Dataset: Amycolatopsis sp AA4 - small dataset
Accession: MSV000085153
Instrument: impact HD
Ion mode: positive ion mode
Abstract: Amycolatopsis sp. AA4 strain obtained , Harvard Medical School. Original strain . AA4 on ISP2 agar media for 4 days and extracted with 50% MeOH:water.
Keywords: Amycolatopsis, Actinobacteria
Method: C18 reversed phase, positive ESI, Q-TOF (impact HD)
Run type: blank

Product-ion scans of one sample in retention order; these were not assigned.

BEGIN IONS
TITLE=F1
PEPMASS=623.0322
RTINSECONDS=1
289.9324 6
331.9445 7
333.9382 4
351.9509 6
353.9483 4
393.9643 15
413.9691 12
415.9660 12
455.9838 13
457.9776 6
475.9915 13
477.9850 29
540.0040 76
541.0067 10
558.0135 26
623.0320 100
END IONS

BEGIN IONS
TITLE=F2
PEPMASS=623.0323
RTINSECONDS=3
289.9313 4
331.9449 8
351.9501 5
353.9472 5
393.9620 15
395.9618 4
413.9684 9
415.9711 7
455.9842 15
457.9800 7
475.9894 18
477.9873 27
540.0033 78
541.0076 7
558.0149 29
623.0321 100
END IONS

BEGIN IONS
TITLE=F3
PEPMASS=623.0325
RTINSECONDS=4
289.9324 5
331.9449 8
351.9484 7
393.9630 16
413.9699 9
415.9675 9
455.9818 18
457.9775 6
475.9886 17
477.9836 34
478.9870 4
540.0024 75
541.0062 8
558.0145 23
623.0317 100
END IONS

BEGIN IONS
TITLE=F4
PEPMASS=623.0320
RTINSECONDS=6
289.9315 6
331.9427 8
351.9501 7
393.9631 17
413.9698 11
415.9661 12
455.9822 15
457.9790 6
475.9909 18
477.9857 34
540.0035 80
541.0063 10
558.0151 26
623.0333 100
END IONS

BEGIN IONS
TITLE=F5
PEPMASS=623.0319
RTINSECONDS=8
289.9303 5
290.9133 4
291.9257 4
331.9441 11
351.9510 7
353.9451 4
393.9633 17
413.9690 11
415.9653 11
455.9818 15
457.9759 4
475.9905 20
477.9854 31
478.9867 5
540.0043 80
541.0078 9
558.0143 26
623.0314 100
END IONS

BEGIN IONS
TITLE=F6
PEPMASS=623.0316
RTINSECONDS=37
287.9374 4
289.9286 6
331.9451 8
351.9537 5
393.9643 14
413.9731 9
415.9660 12
455.9838 14
457.9800 4
475.9896 16
477.9836 28
478.9834 5
540.0039 77
541.0062 9
558.0145 21
623.0315 100
END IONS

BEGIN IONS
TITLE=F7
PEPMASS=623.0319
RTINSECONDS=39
289.9312 4
291.9277 4
331.9434 8
351.9509 6
353.9468 5
393.9613 15
413.9715 9
415.9662 11
455.9832 13
475.9883 14
477.9861 26
540.0039 70
541.0065 8
558.0143 26
623.0308 100
END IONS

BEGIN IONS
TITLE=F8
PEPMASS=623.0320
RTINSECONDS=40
269.9248 5
331.9447 10
351.9564 8
393.9656 16
413.9720 11
415.9661 12
455.9824 20
457.9782 5
475.9897 19
477.9852 32
540.0050 84
541.0072 7
558.0146 27
623.0316 100
END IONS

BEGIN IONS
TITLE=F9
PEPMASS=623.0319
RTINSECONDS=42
289.9305 5
331.9430 10
351.9512 5
393.9643 17
413.9704 11
415.9660 10
455.9812 16
457.9816 5
475.9904 16
477.9868 28
540.0035 87
541.0062 9
558.0149 21
623.0314 100
END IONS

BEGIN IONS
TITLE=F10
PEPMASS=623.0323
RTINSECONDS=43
289.9309 6
291.9254 4
331.9444 12
333.9382 5
351.9505 6
353.9466 4
373.9581 4
393.9630 21
413.9676 11
415.9699 11
455.9839 17
475.9906 17
477.9857 32
540.0037 84
541.0070 9
558.0172 31
623.0314 100
END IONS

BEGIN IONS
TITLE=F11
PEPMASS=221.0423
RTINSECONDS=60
78.9948 3
107.0338 28
108.0408 85
119.0607 3
134.0466 3
159.0579 6
168.0355 3
169.0410 8
170.0511 10
185.0629 87
186.0704 100
187.0715 10
221.0417 21
END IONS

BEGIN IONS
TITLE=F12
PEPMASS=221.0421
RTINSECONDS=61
84.9298 8
107.0336 18
108.0418 63
130.9764 7
132.0401 4
148.9927 6
150.9514 4
159.0539 7
169.0415 7
170.0510 7
185.0622 77
186.0702 100
221.0425 27
END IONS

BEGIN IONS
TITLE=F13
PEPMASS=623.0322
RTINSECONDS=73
269.9255 4
289.9310 5
311.9324 4
331.9432 10
351.9482 5
393.9625 18
413.9715 12
415.9676 11
455.9812 17
457.9789 5
475.9915 20
477.9861 29
540.0048 87
541.0032 9
558.0143 28
623.0319 100
END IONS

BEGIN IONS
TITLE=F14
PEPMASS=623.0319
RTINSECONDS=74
331.9442 7
333.9362 4
351.9502 6
353.9481 5
393.9636 20
413.9696 8
415.9667 9
455.9820 16
457.9764 6
475.9891 15
477.9847 28
478.9872 4
540.0039 86
541.0052 8
558.0176 26
623.0314 100
END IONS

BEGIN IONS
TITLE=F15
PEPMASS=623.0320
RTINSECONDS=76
289.9313 6
331.9455 9
351.9517 6
391.9666 4
393.9619 16
395.9602 5
413.9688 12
415.9665 11
455.9818 14
457.9790 4
475.9886 22
477.9846 32
540.0038 85
541.0084 10
558.0151 26
559.0191 4
623.0322 100
END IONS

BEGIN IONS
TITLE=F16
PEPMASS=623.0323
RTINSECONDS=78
289.9298 5
331.9416 8
351.9515 6
353.9492 4
393.9627 14
413.9713 11
415.9662 11
455.9833 14
457.9771 4
475.9892 13
477.9843 32
478.9799 5
540.0040 76
541.0074 9
558.0133 28
623.0316 100
END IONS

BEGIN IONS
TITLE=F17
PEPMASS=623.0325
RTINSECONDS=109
289.9295 6
331.9443 10
351.9541 7
393.9640 18
413.9686 11
415.9670 13
455.9853 9
457.9791 5
475.9898 20
477.9857 30
478.9774 4
540.0040 86
541.0082 7
558.0175 27
623.0317 100
END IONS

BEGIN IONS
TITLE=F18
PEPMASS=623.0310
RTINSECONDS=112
287.9362 4
289.9320 6
290.9153 4
331.9435 11
351.9507 5
352.9347 4
373.9535 4
393.9630 19
413.9716 12
415.9684 12
455.9820 13
457.9747 6
475.9885 18
477.9852 31
540.0044 88
541.0094 10
558.0176 24
623.0314 100
END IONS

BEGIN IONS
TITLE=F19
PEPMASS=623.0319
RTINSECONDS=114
289.9322 6
331.9435 10
333.9387 4
351.9510 7
393.9646 14
413.9708 13
415.9651 12
455.9826 14
457.9807 5
475.9912 17
477.9843 34
478.9829 5
540.0028 80
541.0071 11
558.0156 29
559.0145 4
623.0320 100
END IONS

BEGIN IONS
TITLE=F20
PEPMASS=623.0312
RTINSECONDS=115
289.9285 4
331.9453 6
351.9527 5
393.9642 13
413.9719 11
415.9660 9
455.9828 12
457.9760 5
475.9904 11
477.9852 25
478.9870 4
540.0031 85
541.0063 9
558.0123 24
623.0316 100
END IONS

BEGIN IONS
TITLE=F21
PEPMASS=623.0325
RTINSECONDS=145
289.9305 4
331.9435 9
351.9490 6
393.9642 15
413.9714 9
415.9664 13
455.9831 13
457.9822 5
475.9889 15
477.9850 28
478.9823 4
540.0032 80
541.0106 9
558.0160 20
623.0310 100
END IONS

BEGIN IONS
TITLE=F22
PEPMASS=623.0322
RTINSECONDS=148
289.9310 4
291.9264 4
311.9362 4
331.9436 9
351.9503 7
393.9622 15
395.9601 5
413.9723 12
415.9655 11
455.9821 16
457.9768 4
475.9883 14
477.9854 27
540.0045 78
541.0068 10
558.0148 22
623.0320 100
END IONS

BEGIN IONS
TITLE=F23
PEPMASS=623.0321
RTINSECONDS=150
125.9654 4
331.9441 10
351.9485 7
353.9451 4
393.9646 14
413.9713 11
415.9663 8
455.9828 15
475.9898 19
477.9852 30
478.9836 4
540.0046 88
541.0059 6
558.0145 26
623.0319 100
END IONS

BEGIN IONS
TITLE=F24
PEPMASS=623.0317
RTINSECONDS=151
289.9287 4
331.9438 8
351.9526 7
393.9639 13
413.9697 9
415.9676 10
455.9828 17
457.9812 5
475.9904 17
477.9862 28
540.0045 76
541.0050 8
558.0167 26
623.0325 100
END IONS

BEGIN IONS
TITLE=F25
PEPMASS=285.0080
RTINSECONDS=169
65.0065 5
80.0180 3
92.0205 76
93.0243 4
108.0175 100
109.0200 3
110.0331 5
120.0298 3
129.9912 12
155.9892 82
156.9921 4
157.9866 3
END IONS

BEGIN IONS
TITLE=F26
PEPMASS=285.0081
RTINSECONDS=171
92.0206 69
108.0173 100
110.0331 5
117.0330 6
129.9903 9
130.9768 11
147.0942 6
155.9887 64
226.8876 6
END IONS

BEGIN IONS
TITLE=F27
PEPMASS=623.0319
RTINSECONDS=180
269.9232 5
287.9342 4
289.9307 6
290.9135 4
291.9283 5
331.9433 9
351.9535 7
353.9467 5
393.9633 16
395.9577 4
413.9688 11
415.9666 13
455.9808 17
457.9803 4
475.9890 19
477.9855 36
540.0045 85
541.0087 10
558.0139 32
623.0322 100
END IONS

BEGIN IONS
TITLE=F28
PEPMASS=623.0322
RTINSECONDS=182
125.9674 4
289.9288 6
331.9424 10
333.9409 4
349.9534 4
351.9510 7
353.9470 4
393.9626 17
395.9631 4
413.9734 12
415.9670 12
455.9833 18
457.9797 5
475.9875 19
477.9864 30
478.9892 5
540.0047 84
541.0067 9
558.0171 29
623.0311 100
END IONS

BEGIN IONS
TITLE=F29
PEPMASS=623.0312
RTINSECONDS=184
269.9233 4
289.9307 7
290.9151 4
291.9261 6
329.9495 5
331.9436 13
333.9384 4
351.9526 7
353.9464 5
393.9636 22
413.9712 14
415.9685 14
455.9832 18
457.9787 6
475.9888 23
477.9852 36
478.9806 4
540.0040 96
541.0071 9
558.0159 34
623.0313 100
END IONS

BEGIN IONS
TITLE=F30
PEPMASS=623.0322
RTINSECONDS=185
289.9319 7
329.9487 5
331.9432 11
333.9371 4
351.9514 8
353.9480 4
373.9563 5
393.9645 20
395.9622 5
413.9725 14
414.9617 4
415.9661 13
455.9818 18
457.9794 6
475.9893 22
477.9843 43
478.9857 4
540.0033 98
541.0046 11
558.0146 33
623.0316 100
END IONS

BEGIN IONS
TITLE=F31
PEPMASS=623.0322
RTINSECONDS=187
289.9320 6
290.9140 5
291.9259 5
331.9442 12
333.9402 4
351.9545 9
353.9466 4
373.9570 4
393.9635 20
395.9599 5
413.9692 12
415.9678 13
455.9821 19
457.9794 6
475.9901 25
477.9846 37
478.9788 4
540.0038 100
541.0087 11
558.0155 32
623.0315 99
END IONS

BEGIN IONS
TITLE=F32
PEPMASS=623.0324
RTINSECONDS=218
287.9362 5
289.9306 7
290.9168 4
291.9281 5
331.9432 10
351.9519 6
352.9342 4
353.9491 4
373.9532 3
393.9628 22
395.9579 4
413.9701 10
415.9675 10
455.9822 14
457.9753 6
475.9901 18
477.9847 31
540.0042 87
541.0062 9
558.0147 26
623.0317 100
END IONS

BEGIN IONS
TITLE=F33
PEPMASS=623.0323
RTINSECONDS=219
125.9679 5
269.9230 4
289.9316 5
309.9403 4
331.9440 9
351.9488 7
353.9499 5
393.9630 18
395.9586 4
413.9735 10
415.9680 12
455.9827 19
457.9757 5
475.9899 21
477.9849 37
540.0042 91
541.0076 10
558.0154 25
623.0317 100
END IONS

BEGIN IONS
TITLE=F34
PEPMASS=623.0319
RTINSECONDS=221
125.9667 5
269.9240 4
289.9317 6
291.9248 4
331.9456 11
333.9406 5
351.9500 7
353.9464 4
393.9625 18
413.9688 8
415.9659 10
455.9835 20
457.9791 7
475.9914 20
477.9843 36
540.0038 100
541.0044 9
558.0158 32
559.0203 5
623.0320 100
END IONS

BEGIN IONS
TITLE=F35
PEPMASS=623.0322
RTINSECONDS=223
125.9662 4
269.9241 4
289.9311 6
290.9151 4
291.9272 4
331.9433 8
351.9508 7
373.9538 4
393.9623 20
413.9718 10
415.9645 13
455.9822 16
457.9782 6
475.9888 24
477.9857 41
478.9805 4
540.0040 90
541.0043 10
558.0163 28
623.0315 100
END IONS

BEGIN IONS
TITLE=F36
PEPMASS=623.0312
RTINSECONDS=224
289.9312 6
290.9168 5
291.9261 4
331.9440 10
351.9522 5
353.9498 4
373.9541 4
393.9640 17
395.9583 4
413.9681 9
415.9669 11
455.9809 14
457.9773 5
475.9907 18
477.9855 31
478.9823 5
540.0042 80
541.0064 9
558.0156 29
559.0176 4
623.0312 100
END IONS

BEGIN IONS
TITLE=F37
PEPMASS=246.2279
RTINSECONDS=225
70.0335 5
88.0465 11
102.0627 4
106.0591 10
107.0610 1
139.0470 1
184.1870 1
202.1986 5
203.2027 1
228.2173 22
229.2193 2
246.2276 100
END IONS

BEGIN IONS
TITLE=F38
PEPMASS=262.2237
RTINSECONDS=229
88.0466 18
118.0610 11
122.0531 5
214.1999 100
215.2027 11
262.2231 30
END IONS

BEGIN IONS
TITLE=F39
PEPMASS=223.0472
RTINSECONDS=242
73.0150 9
132.9864 3
151.0017 6
164.9660 4
169.0165 7
189.0015 5
190.9819 84
191.9839 10
192.9796 5
196.9558 5
207.0145 100
208.0130 12
208.9943 100
209.9952 13
210.9939 9
END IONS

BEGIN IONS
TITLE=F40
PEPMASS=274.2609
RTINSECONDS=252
70.0336 2
88.0463 8
102.0643 3
106.0594 7
212.2194 1
230.2325 3
256.2493 19
257.2526 3
274.2606 100
END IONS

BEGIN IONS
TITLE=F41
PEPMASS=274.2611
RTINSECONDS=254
70.0345 4
85.0705 1
88.0459 13
102.0630 4
106.0594 9
212.2198 1
228.2155 1
230.2323 3
256.2489 19
257.2523 2
274.2609 100
END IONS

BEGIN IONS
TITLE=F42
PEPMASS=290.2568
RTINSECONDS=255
88.0464 20
118.0602 7
242.2325 100
243.2346 12
272.2468 5
290.2561 34
END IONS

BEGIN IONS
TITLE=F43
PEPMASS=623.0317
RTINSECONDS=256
269.9239 5
287.9359 5
289.9296 7
329.9478 5
331.9435 13
351.9512 9
393.9622 18
413.9729 9
415.9651 9
455.9803 18
475.9877 20
477.9858 33
540.0032 88
541.0068 13
558.0159 31
623.0312 100
END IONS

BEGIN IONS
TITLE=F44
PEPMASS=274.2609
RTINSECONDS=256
88.0461 13
106.0592 11
254.2374 4
256.2506 17
272.2422 3
274.2616 100
END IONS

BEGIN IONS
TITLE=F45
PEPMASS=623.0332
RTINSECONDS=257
289.9306 4
331.9454 8
351.9511 7
352.9351 4
353.9427 4
393.9630 20
413.9694 12
415.9657 9
455.9831 19
457.9768 5
475.9889 18
477.9837 31
478.9861 5
540.0029 81
541.0057 9
558.0171 30
559.0173 4
623.0314 100
END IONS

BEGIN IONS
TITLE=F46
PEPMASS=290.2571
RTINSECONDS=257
84.0544 4
88.0474 22
116.0447 5
118.0583 5
242.2330 100
243.2373 17
272.2409 4
288.2477 5
290.2569 36
END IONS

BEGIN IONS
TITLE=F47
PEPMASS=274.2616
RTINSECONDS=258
71.0533 4
85.0697 3
86.0293 5
88.0459 7
100.0480 29
106.0575 4
212.2239 3
254.2330 100
255.2364 18
256.2449 13
272.2469 20
274.2591 49
END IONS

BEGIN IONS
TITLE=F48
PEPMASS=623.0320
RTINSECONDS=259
125.9661 5
269.9231 5
289.9296 7
291.9273 4
331.9433 9
333.9384 4
351.9500 9
393.9627 16
395.9593 5
413.9716 16
415.9675 13
455.9837 15
457.9800 4
475.9906 20
477.9866 30
540.0046 87
541.0061 8
558.0140 29
559.0187 4
623.0323 100
END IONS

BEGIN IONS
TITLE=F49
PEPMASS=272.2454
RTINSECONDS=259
83.0177 5
86.0313 8
88.0463 5
100.0487 13
106.0577 5
119.0593 6
224.9545 5
254.2329 100
255.2332 9
256.2508 13
272.2434 30
END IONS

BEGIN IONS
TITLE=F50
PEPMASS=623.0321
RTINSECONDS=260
287.9349 4
289.9306 7
291.9264 4
331.9451 11
351.9539 8
353.9424 5
373.9560 5
393.9639 18
413.9724 17
415.9633 13
416.9530 4
455.9804 18
457.9785 4
475.9889 19
477.9846 36
478.9815 5
540.0037 94
541.0065 11
558.0164 34
623.0318 100
END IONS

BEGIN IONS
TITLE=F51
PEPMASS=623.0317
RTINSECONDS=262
289.9324 4
290.9163 4
331.9435 10
349.9561 4
351.9503 9
353.9471 5
371.9576 4
373.9554 4
393.9636 20
413.9702 11
415.9644 11
455.9839 17
457.9744 5
475.9895 18
477.9849 35
478.9849 5
540.0038 94
541.0080 9
558.0154 27
559.0247 4
623.0311 100
END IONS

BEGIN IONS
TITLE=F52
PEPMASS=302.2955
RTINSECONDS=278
88.0462 6
106.0599 6
184.9604 5
284.2796 11
302.2944 100
END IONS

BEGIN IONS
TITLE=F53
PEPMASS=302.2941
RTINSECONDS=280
88.0445 16
102.0668 9
106.0585 18
258.2607 4
284.2808 17
285.2845 6
302.2950 100
END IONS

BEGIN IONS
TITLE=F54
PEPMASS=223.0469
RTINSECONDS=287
105.0441 5
151.0024 10
169.0154 12
182.9796 5
190.9815 62
192.9807 5
196.9550 6
207.0141 100
208.0151 14
208.9936 75
209.9963 21
210.9981 10
END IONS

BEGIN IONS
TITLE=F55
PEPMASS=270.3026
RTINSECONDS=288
102.1012 2
184.1832 5
186.2012 26
270.3020 100
END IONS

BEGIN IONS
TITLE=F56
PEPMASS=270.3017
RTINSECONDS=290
186.2023 26
226.2384 6
270.3022 100
END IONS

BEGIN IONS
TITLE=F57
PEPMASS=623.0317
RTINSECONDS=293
125.9658 4
269.9220 4
289.9315 5
290.9170 6
331.9439 11
333.9396 5
351.9516 12
393.9648 23
413.9696 11
415.9670 10
455.9827 18
457.9798 6
475.9891 19
477.9854 32
478.9847 5
540.0043 97
541.0047 10
558.0150 33
623.0322 100
END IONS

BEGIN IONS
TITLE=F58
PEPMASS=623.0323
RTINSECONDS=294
204.9568 4
269.9209 4
289.9304 7
290.9129 4
291.9247 5
311.9404 5
331.9446 11
351.9505 6
353.9457 7
393.9638 24
395.9624 5
413.9719 15
415.9652 12
455.9846 18
457.9786 5
475.9914 23
477.9858 36
478.9836 4
540.0042 96
541.0097 12
558.0151 34
623.0331 100
END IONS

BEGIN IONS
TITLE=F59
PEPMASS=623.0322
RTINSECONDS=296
289.9314 4
331.9477 8
351.9522 6
393.9629 15
413.9698 13
415.9657 10
455.9824 18
475.9907 13
477.9860 32
540.0049 82
541.0056 9
558.0150 23
623.0301 100
END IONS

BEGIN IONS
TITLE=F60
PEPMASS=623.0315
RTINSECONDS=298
125.9657 4
274.9193 4
287.9348 4
289.9293 6
331.9415 15
333.9389 4
351.9504 6
393.9621 21
395.9600 5
413.9695 16
415.9666 12
455.9820 18
456.9803 4
457.9801 5
475.9896 22
477.9846 33
478.9870 4
540.0035 84
541.0050 11
558.0147 30
623.0323 100
END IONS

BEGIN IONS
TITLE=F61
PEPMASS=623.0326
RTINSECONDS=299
125.9670 5
245.9227 4
289.9320 7
290.9140 4
291.9275 4
311.9354 5
329.9483 4
331.9444 12
351.9520 8
353.9468 5
373.9563 6
393.9618 22
413.9709 14
415.9658 11
455.9840 13
457.9789 7
475.9904 24
477.9844 36
540.0042 96
541.0106 9
558.0161 29
623.0319 100
END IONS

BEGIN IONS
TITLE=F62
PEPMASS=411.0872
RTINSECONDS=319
227.0194 9
409.1797 5
411.0868 100
END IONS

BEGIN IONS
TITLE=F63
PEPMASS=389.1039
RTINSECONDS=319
149.0222 10
167.0337 9
207.0146 28
208.0144 6
223.0477 48
224.0481 11
225.0265 100
226.0294 21
227.0211 7
266.9841 3
281.0398 18
283.0246 5
284.9950 4
299.0501 32
300.0508 13
301.0507 3
END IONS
